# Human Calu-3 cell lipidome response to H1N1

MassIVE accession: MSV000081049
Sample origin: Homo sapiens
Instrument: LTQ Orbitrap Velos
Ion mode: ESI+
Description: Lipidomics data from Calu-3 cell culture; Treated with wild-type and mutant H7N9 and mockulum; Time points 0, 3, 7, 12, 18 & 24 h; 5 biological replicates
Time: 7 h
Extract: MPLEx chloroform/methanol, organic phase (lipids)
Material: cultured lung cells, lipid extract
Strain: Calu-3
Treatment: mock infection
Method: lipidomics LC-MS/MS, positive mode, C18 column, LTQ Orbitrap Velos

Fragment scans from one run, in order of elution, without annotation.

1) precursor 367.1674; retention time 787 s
++++ (over 60%) at m/z 249.116.
+++ (25 to 60%) at m/z 308.972.
++ (5 to 25%) at m/z 349.297 340.035.
+ (up to 5%) at m/z 251.151 307.176 225.137 339.235 311.234 221.109 245.192 325.273.

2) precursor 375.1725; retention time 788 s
++++ (over 60%) at m/z 319.109.
+++ (25 to 60%) at m/z 375.172 263.047.

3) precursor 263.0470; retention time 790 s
++++ (over 60%) at m/z 245.170.
++ (5 to 25%) at m/z 149.136 205.075 123.138 121.123 177.110.
+ (up to 5%) at m/z 135.017 221.121 207.192 246.192 191.131 161.174 202.992 167.168 189.228 109.148 217.097 226.164 235.196.

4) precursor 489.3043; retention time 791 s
++++ (over 60%) at m/z 377.178 376.175.
+++ (25 to 60%) at m/z 320.112 321.115.
++ (5 to 25%) at m/z 319.108 375.172 264.049 265.051.
+ (up to 5%) at m/z 263.047 433.240.

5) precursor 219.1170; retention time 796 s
++++ (over 60%) at m/z 91.073 141.048.
+++ (25 to 60%) at m/z 190.973 163.116.
++ (5 to 25%) at m/z 144.918 173.196 135.178 141.858 119.090 89.046.

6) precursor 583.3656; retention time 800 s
++++ (over 60%) at m/z 525.396.
+++ (25 to 60%) at m/z 565.368 473.247 566.380 527.295 548.370.
++ (5 to 25%) at m/z 526.159 523.216 574.862 377.191 510.825 539.390 541.380 508.286 383.174 567.652 524.335 454.167 509.309 309.279 365.231 474.442 323.116 354.363 263.184 277.291 243.163.
+ (up to 5%) at m/z 371.456.

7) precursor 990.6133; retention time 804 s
++++ (over 60%) at m/z 990.607.
+++ (25 to 60%) at m/z 503.120 972.622.
++ (5 to 25%) at m/z 975.612 488.295 333.378 963.862 971.751 693.404 982.387 668.335 870.900 504.213 375.199.
+ (up to 5%) at m/z 376.195.

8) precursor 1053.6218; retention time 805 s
++++ (over 60%) at m/z 1036.592 997.537 946.928.
+++ (25 to 60%) at m/z 585.363 912.580 567.435 1035.660 641.354.
++ (5 to 25%) at m/z 726.050 1034.903 627.042 993.918 1021.607 547.340 769.000 509.245 550.127.
+ (up to 5%) at m/z 609.826 451.262.

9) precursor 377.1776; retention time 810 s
++++ (over 60%) at m/z 321.115.
+++ (25 to 60%) at m/z 265.052 264.050 377.178 320.112.
++ (5 to 25%) at m/z 263.047.
+ (up to 5%) at m/z 319.106.

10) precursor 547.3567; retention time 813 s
++++ (over 60%) at m/z 487.279.
++ (5 to 25%) at m/z 530.417 488.291 529.342.

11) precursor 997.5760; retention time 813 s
++++ (over 60%) at m/z 510.281.
+++ (25 to 60%) at m/z 509.279 511.284.
++ (5 to 25%) at m/z 511.109.
+ (up to 5%) at m/z 375.155 930.597 563.367 480.499 129.112 321.759 169.939 115.104 330.373 516.700 664.167 149.895 738.184 166.085 111.072.

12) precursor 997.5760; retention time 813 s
++++ (over 60%) at m/z 510.398.
+++ (25 to 60%) at m/z 511.259 509.382 941.515.
++ (5 to 25%) at m/z 940.541 978.813.
+ (up to 5%) at m/z 531.346 744.256 942.616 918.072 779.786.

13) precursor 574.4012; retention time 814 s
++++ (over 60%) at m/z 487.399.
++ (5 to 25%) at m/z 431.325 556.369 557.285 565.567 568.085 516.362.
+ (up to 5%) at m/z 539.409 530.059 481.406 448.433 235.200 530.691 411.371 493.319 467.359 521.622 349.371 489.419 344.324 471.482 294.132 447.100 323.288 291.221 432.430 542.249.

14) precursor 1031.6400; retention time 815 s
++++ (over 60%) at m/z 975.487.
+++ (25 to 60%) at m/z 974.459.
++ (5 to 25%) at m/z 1013.481 976.643 919.438 1014.748 972.972 969.808 956.574 531.281 987.519 853.595 971.541 732.831 913.730 679.538.
+ (up to 5%) at m/z 430.108 594.230 845.243 957.698 993.484 771.098 545.367 219.078 292.263 529.153 1002.582 1015.477.

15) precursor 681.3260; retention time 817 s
++++ (over 60%) at m/z 195.064 663.529.
+++ (25 to 60%) at m/z 622.251 662.803 639.244 507.338 563.458 649.356 653.218 664.543.
++ (5 to 25%) at m/z 547.338 549.762 623.555 548.512 670.205 537.490 436.522 637.387 635.430 341.175 638.172 447.200 621.531 493.270 535.317 236.279 645.099 529.492.

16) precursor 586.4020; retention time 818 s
++++ (over 60%) at m/z 526.324 569.451.
+++ (25 to 60%) at m/z 487.392 525.313 568.477 527.469.
++ (5 to 25%) at m/z 545.319 530.559 531.290 488.467 550.379 414.891.
+ (up to 5%) at m/z 543.342 548.348 431.361 261.037 544.139 243.252 567.520 528.503 428.935 424.319 440.326 529.203 362.266 511.413 335.068 423.188.

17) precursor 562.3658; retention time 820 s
++++ (over 60%) at m/z 375.171.
+++ (25 to 60%) at m/z 431.232.
++ (5 to 25%) at m/z 319.104 376.172 268.081 179.033 271.869 163.172.
+ (up to 5%) at m/z 418.706 211.093 260.264.

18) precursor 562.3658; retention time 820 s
++++ (over 60%) at m/z 487.202.
++ (5 to 25%) at m/z 545.235 544.234 489.330 554.287 488.122 502.202 519.141 431.272 556.351.
+ (up to 5%) at m/z 553.340 527.347 399.423 379.206 531.568 526.446 471.278 475.165 433.221 492.147 520.462 534.356 545.839 413.432 469.490 477.154.

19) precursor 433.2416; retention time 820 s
++++ (over 60%) at m/z 98.984.
++ (5 to 25%) at m/z 210.950 208.953 377.178 417.088.
+ (up to 5%) at m/z 321.114 376.175.

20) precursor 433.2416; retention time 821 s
++++ (over 60%) at m/z 377.185 320.944.
+++ (25 to 60%) at m/z 322.886 376.204.
++ (5 to 25%) at m/z 318.985 210.995 208.892.
+ (up to 5%) at m/z 417.136 378.032 375.271.

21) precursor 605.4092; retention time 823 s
++++ (over 60%) at m/z 547.331.
+++ (25 to 60%) at m/z 265.196.
++ (5 to 25%) at m/z 546.331 569.297 267.160 587.305 509.212 531.538.
+ (up to 5%) at m/z 545.345 588.376 586.446 570.346 177.059 137.021 519.835 247.163 249.209 321.239.

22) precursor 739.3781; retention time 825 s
++++ (over 60%) at m/z 545.411.
+++ (25 to 60%) at m/z 641.477 721.466.
++ (5 to 25%) at m/z 695.169 252.997 679.076 717.224 704.479 629.699 707.479 509.212 531.425 653.784 681.490 677.306 722.534 720.682 668.462 676.300 703.572 702.807 659.311 594.177 194.958 709.275 554.541 498.453 654.384.

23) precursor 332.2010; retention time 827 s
++++ (over 60%) at m/z 261.269 314.098 282.263 250.018.
+++ (25 to 60%) at m/z 290.334 212.130 291.216 254.211 315.230 136.068.

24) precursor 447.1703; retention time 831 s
++++ (over 60%) at m/z 391.107 161.036.
+++ (25 to 60%) at m/z 335.044 179.047.
++ (5 to 25%) at m/z 447.169 259.013.
+ (up to 5%) at m/z 241.062 147.021 175.015.

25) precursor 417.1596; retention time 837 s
++++ (over 60%) at m/z 361.087.
+++ (25 to 60%) at m/z 279.039.
++ (5 to 25%) at m/z 304.992 399.439 215.153 228.958 222.974 335.198.
+ (up to 5%) at m/z 297.187 400.321 387.150 147.046 362.032 165.060 381.370 193.063.

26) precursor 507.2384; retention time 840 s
++++ (over 60%) at m/z 490.335.
+++ (25 to 60%) at m/z 489.322.
++ (5 to 25%) at m/z 414.922 447.162 498.926 498.252 463.082 420.244 491.030.
+ (up to 5%) at m/z 449.201 383.370 471.312 422.181 451.379 337.414 405.157 465.795 433.240 195.128 448.261 443.494 419.332 445.441 233.155 366.376.

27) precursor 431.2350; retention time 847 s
++++ (over 60%) at m/z 98.984.
+++ (25 to 60%) at m/z 208.953.
++ (5 to 25%) at m/z 210.950 320.919 375.171.
+ (up to 5%) at m/z 318.921 413.077 319.109.

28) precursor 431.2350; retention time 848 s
++++ (over 60%) at m/z 320.868 375.161.
+++ (25 to 60%) at m/z 318.899.
++ (5 to 25%) at m/z 208.898.
+ (up to 5%) at m/z 413.202 210.997 321.850 311.264.

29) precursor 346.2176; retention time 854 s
++++ (over 60%) at m/z 207.033 311.128.
++ (5 to 25%) at m/z 233.203 328.149 329.230.
+ (up to 5%) at m/z 302.023 230.044 290.159 205.032.

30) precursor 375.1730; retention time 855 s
++++ (over 60%) at m/z 319.109.
+++ (25 to 60%) at m/z 375.171 263.046.

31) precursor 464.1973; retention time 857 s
++++ (over 60%) at m/z 447.225 446.094.
+++ (25 to 60%) at m/z 408.195.
++ (5 to 25%) at m/z 433.217 270.143 455.447 407.244 361.824 387.163 409.283 404.105 376.319 297.138 367.123 171.133 418.256 452.456 372.060 345.093 328.242 419.844 401.944.
+ (up to 5%) at m/z 389.088 429.309 421.148 378.775 242.168 347.927.

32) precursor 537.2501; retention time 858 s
++++ (over 60%) at m/z 300.062 299.061 416.036 149.045 282.051.
+++ (25 to 60%) at m/z 281.051 345.976.
++ (5 to 25%) at m/z 221.084 150.043 360.028 167.055 415.035 359.027 167.012 344.978 342.019 222.085 479.093 419.854 382.253 245.816 174.882.
+ (up to 5%) at m/z 201.876 196.916.

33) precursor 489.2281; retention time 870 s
++++ (over 60%) at m/z 433.240.
+++ (25 to 60%) at m/z 432.353 471.222.
++ (5 to 25%) at m/z 377.230 472.316 376.138 481.111 401.073 358.769 431.141 428.416 407.236 443.197.
+ (up to 5%) at m/z 387.244 447.136 429.199 467.805 405.152 400.099 386.282 298.364 415.089 442.331 128.977 457.498 357.367 404.283 460.480.

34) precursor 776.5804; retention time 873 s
++++ (over 60%) at m/z 759.715.
+++ (25 to 60%) at m/z 591.621.
++ (5 to 25%) at m/z 758.805 715.879 714.641 733.896 184.137 511.114 223.270 691.360 583.473.
+ (up to 5%) at m/z 589.435 752.720 536.359 708.572 407.133 336.379 372.802 729.885 615.167 534.474 686.016 257.238 326.157 656.247 441.302 744.519 597.307.

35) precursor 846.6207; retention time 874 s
++++ (over 60%) at m/z 661.661.
+++ (25 to 60%) at m/z 828.571.
++ (5 to 25%) at m/z 660.710 759.671 786.210 748.299 829.495 762.070.
+ (up to 5%) at m/z 834.311 802.655 826.727 295.162 685.120 639.682 626.383 730.844 818.120 799.123 767.687 562.268 726.117 644.254 785.278 593.209 631.516 551.571 808.606 679.930.

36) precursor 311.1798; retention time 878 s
++++ (over 60%) at m/z 207.070.
+++ (25 to 60%) at m/z 233.094.
++ (5 to 25%) at m/z 181.145 293.265 205.145 167.155.
+ (up to 5%) at m/z 105.135 219.102 129.026 252.139 143.114 275.230 251.083 255.191 279.314 223.225.

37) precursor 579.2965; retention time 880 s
++++ (over 60%) at m/z 433.153 465.180 387.192.
+++ (25 to 60%) at m/z 331.130.
++ (5 to 25%) at m/z 523.164 409.116 377.091 337.023 117.010 393.087 369.181 122.071.
+ (up to 5%) at m/z 515.344 145.101 391.073 467.100 447.167 433.463 295.904 216.262 563.275.

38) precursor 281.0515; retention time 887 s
++++ (over 60%) at m/z 263.204.
+++ (25 to 60%) at m/z 245.250.
++ (5 to 25%) at m/z 235.299 169.094 264.080 225.116 262.255 183.198 121.133 224.209 199.136 250.234 223.054 207.150 221.181 237.117 265.022.
+ (up to 5%) at m/z 123.090 191.187 204.251 248.226 267.052 161.105 179.094 139.129 162.061 239.022 189.175.

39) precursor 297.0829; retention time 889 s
++++ (over 60%) at m/z 281.027.
+++ (25 to 60%) at m/z 279.207.
++ (5 to 25%) at m/z 219.090.
+ (up to 5%) at m/z 261.325.

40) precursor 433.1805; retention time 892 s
++++ (over 60%) at m/z 433.184 98.984.
+++ (25 to 60%) at m/z 210.950.
++ (5 to 25%) at m/z 208.953 320.919 377.090 322.916.
+ (up to 5%) at m/z 212.947 117.010.

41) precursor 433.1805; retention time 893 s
++++ (over 60%) at m/z 320.850 322.894.
++ (5 to 25%) at m/z 415.221 377.097 318.900 210.880 337.261 208.966.
+ (up to 5%) at m/z 320.089 397.043 335.247.

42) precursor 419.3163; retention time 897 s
++++ (over 60%) at m/z 275.045.
+++ (25 to 60%) at m/z 127.030 293.130 401.375.
++ (5 to 25%) at m/z 410.854 148.998 402.399 71.070 359.187 376.706.
+ (up to 5%) at m/z 383.380 326.870 339.255 363.249 384.083 291.131 207.112 373.305 225.262 378.158 167.130 303.241.

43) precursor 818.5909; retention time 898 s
++++ (over 60%) at m/z 633.730.
+++ (25 to 60%) at m/z 800.605 731.534 801.236 759.381.
++ (5 to 25%) at m/z 633.085 720.581 758.428 605.399 733.355 757.611 682.797 799.308 745.714 755.209 687.565 730.358 782.231 786.952 793.981 628.827 691.144 638.449 656.776 636.195 813.985 646.550 536.316.

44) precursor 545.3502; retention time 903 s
++++ (over 60%) at m/z 527.425 485.232.
+++ (25 to 60%) at m/z 183.994.
++ (5 to 25%) at m/z 489.282 528.438 487.267 526.440 486.162 184.980 405.440 502.907 407.444 499.414 513.257 509.518 500.960 461.235 515.150.
+ (up to 5%) at m/z 539.523 517.488 215.211 459.916 261.175 383.022 503.905 500.281 441.298 488.286.

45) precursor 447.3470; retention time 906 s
++++ (over 60%) at m/z 391.107 335.115.
++ (5 to 25%) at m/z 279.089 258.998 271.176 223.001 215.067 289.105 392.195 176.952 141.141.
+ (up to 5%) at m/z 241.130 429.299 158.979 307.130.

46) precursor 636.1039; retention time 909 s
++++ (over 60%) at m/z 618.361 576.096.
+++ (25 to 60%) at m/z 619.274 172.054.
+ (up to 5%) at m/z 601.106 580.329 551.208 600.397.

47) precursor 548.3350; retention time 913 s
++++ (over 60%) at m/z 184.021 531.392.
++ (5 to 25%) at m/z 530.439.
+ (up to 5%) at m/z 539.964.

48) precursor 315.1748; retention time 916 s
++++ (over 60%) at m/z 117.030.
++ (5 to 25%) at m/z 193.077 297.166 195.066.
+ (up to 5%) at m/z 121.049 237.148.

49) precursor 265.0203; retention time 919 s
++++ (over 60%) at m/z 265.020.
+++ (25 to 60%) at m/z 222.976.
++ (5 to 25%) at m/z 223.978.
+ (up to 5%) at m/z 224.978 118.065 246.185 247.190 95.086 247.244 109.101 207.124 123.117 97.101 249.994.

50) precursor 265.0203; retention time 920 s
++++ (over 60%) at m/z 247.174.
++ (5 to 25%) at m/z 246.148 206.073 149.063 223.188 219.159 229.157 209.053 137.163 247.982 191.217 165.114.
+ (up to 5%) at m/z 109.039 237.260 207.186 163.088 193.023 167.097 160.872 228.270 118.049 221.146 101.067.

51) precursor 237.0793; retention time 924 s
++++ (over 60%) at m/z 237.079.
++ (5 to 25%) at m/z 195.036 116.968.
+ (up to 5%) at m/z 223.064 134.979 117.070 105.034.
